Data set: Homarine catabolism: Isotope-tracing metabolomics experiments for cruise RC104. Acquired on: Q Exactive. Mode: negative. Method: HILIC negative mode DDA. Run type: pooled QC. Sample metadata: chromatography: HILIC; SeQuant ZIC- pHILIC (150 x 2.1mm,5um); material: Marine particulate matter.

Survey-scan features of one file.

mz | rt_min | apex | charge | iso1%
122.071 | 18.38 | 1.7e4 | - | -
237.124 | 18.38 | 1.7e4 | - | -
211.066 | 18.38 | 1.6e4 | - | -
61.115 | 18.40 | 6.9e4 | - | -
92.032 | 18.40 | 2.1e4 | - | -
141.066 | 18.40 | 1.6e4 | - | -
254.912 | 18.40 | 1.2e4 | - | -
262.413 | 18.42 | 1.6e4 | - | -
76.987 | 18.45 | 3.5e4 | - | -
76.003 | 18.45 | 2.3e4 | - | -
185.082 | 18.45 | 2.2e4 | - | -
79.029 | 18.45 | 1.7e4 | - | -
177.041 | 18.45 | 1.6e4 | - | -
235.121 | 18.45 | 1.6e4 | - | -
262.912 | 18.45 | 1.5e4 | - | -
162.030 | 18.45 | 1.5e4 | - | -
117.045 | 18.45 | 1.5e4 | - | -
168.077 | 18.45 | 1.3e4 | - | -
304.886 | 18.47 | 1.3e4 | - | -
121.028 | 18.49 | 2.8e4 | - | -
61.036 | 18.49 | 1.7e4 | - | -
310.897 | 18.49 | 1.7e4 | - | -
61.017 | 18.51 | 8.7e4 | - | -
61.115 | 18.51 | 5.8e4 | - | -
88.003 | 18.51 | 1.7e4 | - | -
145.097 | 18.51 | 1.5e4 | - | -
206.162 | 18.51 | 1.4e4 | - | -
98.966 | 18.55 | 9.2e4 | - | -
75.007 | 18.55 | 4.9e4 | - | -
61.025 | 18.55 | 1.9e4 | - | -
261.913 | 18.55 | 1.9e4 | - | -
253.924 | 18.55 | 1.6e4 | - | -
146.096 | 18.55 | 1.6e4 | - | -
165.018 | 18.55 | 1.3e4 | - | -
158.955 | 18.60 | 1.7e4 | - | -
157.010 | 18.60 | 1.5e4 | - | -
318.886 | 18.60 | 1.4e4 | - | -
157.997 | 18.60 | 1.3e4 | - | -
245.914 | 18.61 | 1.5e4 | - | -
205.073 | 18.64 | 1.4e4 | - | -
221.154 | 18.64 | 1.3e4 | - | -
200.093 | 18.64 | 1.3e4 | - | -
61.017 | 18.66 | 5.8e4 | - | -
208.949 | 18.66 | 3.8e4 | - | -
256.922 | 18.66 | 1.9e4 | - | -
242.933 | 18.66 | 1.7e4 | - | -
212.123 | 18.66 | 1.6e4 | - | -
271.900 | 18.66 | 1.4e4 | - | -
348.382 | 18.66 | 1.4e4 | - | -
220.944 | 18.68 | 2.2e4 | - | -
221.445 | 18.68 | 1.8e4 | - | -
312.397 | 18.68 | 1.8e4 | - | -
61.002 | 18.68 | 1.8e4 | - | -
264.911 | 18.70 | 1.9e4 | - | -
147.055 | 18.74 | 1.4e4 | - | -
230.104 | 18.74 | 1.3e4 | - | -
61.115 | 18.76 | 8.2e4 | - | -
61.017 | 18.76 | 6.0e4 | - | -
211.279 | 18.76 | 4.1e4 | - | -
300.924 | 18.76 | 2.5e4 | - | -
114.985 | 18.76 | 1.7e4 | - | -
237.124 | 18.76 | 1.6e4 | - | -
240.934 | 18.76 | 1.5e4 | - | -
251.921 | 18.80 | 1.7e4 | - | -
94.040 | 18.83 | 1.5e4 | - | -
61.002 | 18.85 | 1.7e4 | - | -
212.876 | 18.85 | 1.4e4 | - | -
99.055 | 18.85 | 1.3e4 | - | -
290.955 | 18.85 | 1.2e4 | - | -
242.922 | 18.87 | 1.6e4 | - | -
184.007 | 18.87 | 1.5e4 | - | -
289.959 | 18.87 | 1.3e4 | - | -
242.423 | 18.89 | 2.1e4 | - | -
129.030 | 18.89 | 1.9e4 | - | -
250.963 | 18.89 | 1.6e4 | - | -
296.898 | 18.89 | 1.5e4 | - | -
319.386 | 18.89 | 1.4e4 | - | -
250.922 | 18.91 | 2.5e4 | - | -
311.398 | 18.91 | 1.6e4 | - | -
61.036 | 18.94 | 2.0e4 | - | -
210.059 | 18.98 | 5.1e4 | - | -
212.018 | 18.98 | 3.1e4 | - | -
174.066 | 18.98 | 3.1e4 | - | -
254.425 | 18.98 | 1.8e4 | - | -
158.071 | 18.98 | 1.6e4 | - | -
155.045 | 18.98 | 1.5e4 | - | -
150.066 | 19.00 | 9.0e4 | - | -
61.115 | 19.00 | 8.9e4 | - | -
212.874 | 19.00 | 4.8e4 | - | -
94.003 | 19.00 | 2.8e4 | - | -
171.138 | 19.00 | 1.9e4 | - | -
107.037 | 19.00 | 1.9e4 | - | -
158.035 | 19.00 | 1.4e4 | - | -
117.045 | 19.00 | 1.4e4 | - | -
115.014 | 19.00 | 1.3e4 | - | -
284.267 | 19.00 | 1.2e4 | - | -
174.078 | 19.02 | 1.9e4 | - | -
312.397 | 19.02 | 1.9e4 | - | -
200.057 | 19.02 | 1.7e4 | - | -
149.054 | 19.02 | 1.5e4 | - | -
